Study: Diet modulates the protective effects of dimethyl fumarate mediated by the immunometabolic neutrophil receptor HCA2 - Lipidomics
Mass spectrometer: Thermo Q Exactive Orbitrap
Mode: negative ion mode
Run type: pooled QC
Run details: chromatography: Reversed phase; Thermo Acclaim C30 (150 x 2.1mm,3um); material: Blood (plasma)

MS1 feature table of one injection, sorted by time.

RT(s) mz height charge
892 874.6665 5.8e5 1
892 901.7028 5.6e5 1
892 2618.9816 5.1e5 1
892 915.6347 4.9e5 1
892 361.1632 4.3e5 1
892 960.7054 4.0e5 1
892 2686.9762 3.1e5 1
892 906.6350 2.7e5 -
892 920.6759 2.7e5 1
892 942.6536 2.6e5 1
892 987.6330 2.4e5 -
892 1272.2690 2.3e5 2
892 2754.9525 2.1e5 1
892 1524.9122 1.9e5 -
892 1085.6070 1.9e5 1
892 1682.3227 1.9e5 -
892 809.6248 1.8e5 -
892 1001.6119 1.6e5 -
892 1753.3527 1.5e5 -
892 1055.6217 1.4e5 -
892 1306.7648 1.4e5 -
892 1820.3319 1.3e5 1
892 969.6886 1.3e5 -
892 1078.6234 1.2e5 1
892 1565.9076 1.1e5 -
895 1942.2974 5.5e5 1
895 794.6504 4.8e5 -
895 1204.2820 4.0e5 2
895 1238.2753 3.9e5 2
895 1618.8773 3.9e5 1
895 1679.1144 3.6e5 2
895 1644.6164 3.5e5 2
895 2010.2846 3.3e5 1
895 293.1757 2.9e5 1
895 1713.1056 2.4e5 2
895 650.6101 2.4e5 1
895 2363.5537 2.4e5 -
895 696.6147 2.3e5 1
895 1075.6547 2.2e5 1
895 2823.9390 2.1e5 1
895 1755.3276 1.6e5 -
895 802.5629 1.6e5 -
895 1010.6394 1.6e5 1
895 1796.2986 1.5e5 -
895 990.7082 1.3e5 -
895 1105.8546 1.3e5 -
895 1892.2830 1.1e5 -
895 1543.2496 9.7e4 -
895 1123.6089 9.4e4 -
895 941.6396 8.8e4 -
898 1197.6125 6.0e5 -
898 618.5835 5.7e5 1
898 1466.9099 3.7e5 1
898 798.5643 2.8e5 -
898 1051.6097 1.9e5 1
898 667.5156 1.9e5 -
898 1022.7367 1.8e5 -
898 1275.5538 1.8e5 -
898 1143.6395 1.6e5 -
898 1119.5957 1.5e5 -
898 1094.5806 1.2e5 -
898 959.6072 1.0e5 -
898 1154.6022 9.8e4 -
898 788.6192 9.6e4 -
901 928.6281 4.5e5 1
901 1265.5999 3.2e5 -
901 800.6183 2.7e5 1
901 624.5940 2.1e5 1
901 1333.5877 2.1e5 1
901 992.7133 2.0e5 -
901 1131.6303 1.9e5 -
901 1647.2942 1.6e5 1
901 840.6145 1.1e5 -
904 592.5681 4.6e5 1
904 1644.3390 4.4e5 1
904 902.6119 4.0e5 1
904 1712.3252 3.8e5 1
904 774.6024 3.5e5 1
904 1279.8262 3.3e5 1
904 886.6548 2.9e5 1
904 1780.3131 2.8e5 1
904 970.5989 2.6e5 1
904 996.6157 1.9e5 -
904 774.5468 1.7e5 -
904 655.5644 1.6e5 -
904 670.6002 1.5e5 -
904 1848.2964 1.5e5 1
904 1916.2858 1.4e5 1
904 438.0982 1.4e5 -
904 1064.6036 1.0e5 -
904 1784.2796 9.1e4 -
904 1106.5722 9.0e4 -
904 803.5659 8.0e4 -
904 1188.5866 5.8e4 -
907 977.5902 6.5e5 1
907 1113.5649 3.1e5 1
907 821.6329 3.1e5 1
907 769.6238 2.5e5 -
907 863.6873 2.4e5 1
907 681.6181 2.3e5 -
907 999.5732 2.2e5 1
907 822.5659 2.2e5 1
907 1822.2854 1.9e5 1
907 991.6071 1.8e5 1
907 931.5876 1.7e5 1
907 981.6548 1.6e5 -
907 1890.2689 1.5e5 1
907 1117.6266 1.0e5 -
907 865.6165 8.8e4 -
907 1059.5938 5.2e4 -
907 1263.5539 5.0e4 -
910 1103.6109 7.8e5 1
910 830.6744 7.6e5 -
910 1171.5977 4.9e5 1
910 876.6822 4.9e5 1
910 916.5681 4.1e5 1
910 1618.3225 4.0e5 1
910 1045.5779 3.6e5 1
910 1686.3079 3.1e5 1
910 984.5557 2.8e5 1
910 1239.5846 2.6e5 1
910 1754.2950 2.2e5 1
910 1568.2569 2.0e5 -
910 913.6687 2.0e5 1
910 889.6216 1.5e5 -
910 1959.2543 1.5e5 -
910 875.6891 1.4e5 -
910 944.6660 1.3e5 -
910 1049.6395 1.2e5 -
910 1067.5599 1.2e5 -
910 1249.5382 1.1e5 1
910 1135.5503 9.9e4 -
910 1317.5283 9.1e4 1
910 1062.4973 8.3e4 -
910 890.5539 8.3e4 -
910 1097.5929 5.9e4 -
910 315.0422 5.7e4 -
910 1095.5823 5.6e4 -
913 680.6202 1.9e5 -
913 1307.5716 1.8e5 1
913 1181.5530 1.7e5 1
913 1052.5428 1.7e5 1
913 1120.5293 1.1e5 -
913 1375.5618 1.0e5 1
913 1120.5980 1.0e5 -
913 726.6273 1.0e5 -
913 1185.6137 9.6e4 -
913 1984.2779 9.3e4 -
913 1586.9539 8.7e4 -
913 1195.5665 7.4e4 -
913 1188.5183 7.3e4 -
913 1203.5351 5.9e4 -
913 951.6812 5.9e4 -
913 1256.5729 5.5e4 -
913 1389.5754 4.3e4 -
913 827.5672 4.1e4 -
916 1102.8521 6.9e5 1
916 990.6498 6.2e5 1
916 908.5945 5.2e5 1
916 707.5960 5.2e5 1
916 868.6898 4.4e5 1
916 976.5824 4.4e5 -
916 936.6740 3.7e5 1
916 680.5769 3.5e5 1
916 1641.3355 2.7e5 1
916 883.6933 2.7e5 1
916 936.6133 2.3e5 -
916 1044.5711 2.1e5 -
916 1709.3229 2.0e5 -
916 1777.3079 1.8e5 1
916 938.6083 1.7e5 -
916 938.7835 1.7e5 -
916 1112.5568 1.7e5 -
916 972.5711 1.4e5 1
916 896.6806 1.3e5 1
916 1180.5468 1.3e5 -
916 734.6323 1.3e5 -
916 953.5915 1.3e5 -
916 1845.2940 1.2e5 1
916 1004.6637 1.2e5 1
916 855.5943 1.0e5 -
916 1022.5846 9.8e4 1
916 1914.2888 9.6e4 -
916 789.5228 9.2e4 -
916 931.7035 9.1e4 -
916 980.6213 8.7e4 -
916 1132.5895 8.6e4 1
916 1443.5494 7.9e4 -
916 838.5986 7.8e4 -
916 1200.5781 7.7e4 -
916 336.8593 7.5e4 -
916 998.5672 5.7e4 -
916 1297.5403 5.2e4 -
918 772.5886 2.0e5 1
918 1058.6366 2.0e5 1
918 912.6345 1.8e5 -
918 954.5982 1.6e5 1
918 997.6188 1.1e5 -
918 691.5701 1.0e5 1
918 1397.3468 9.0e4 -
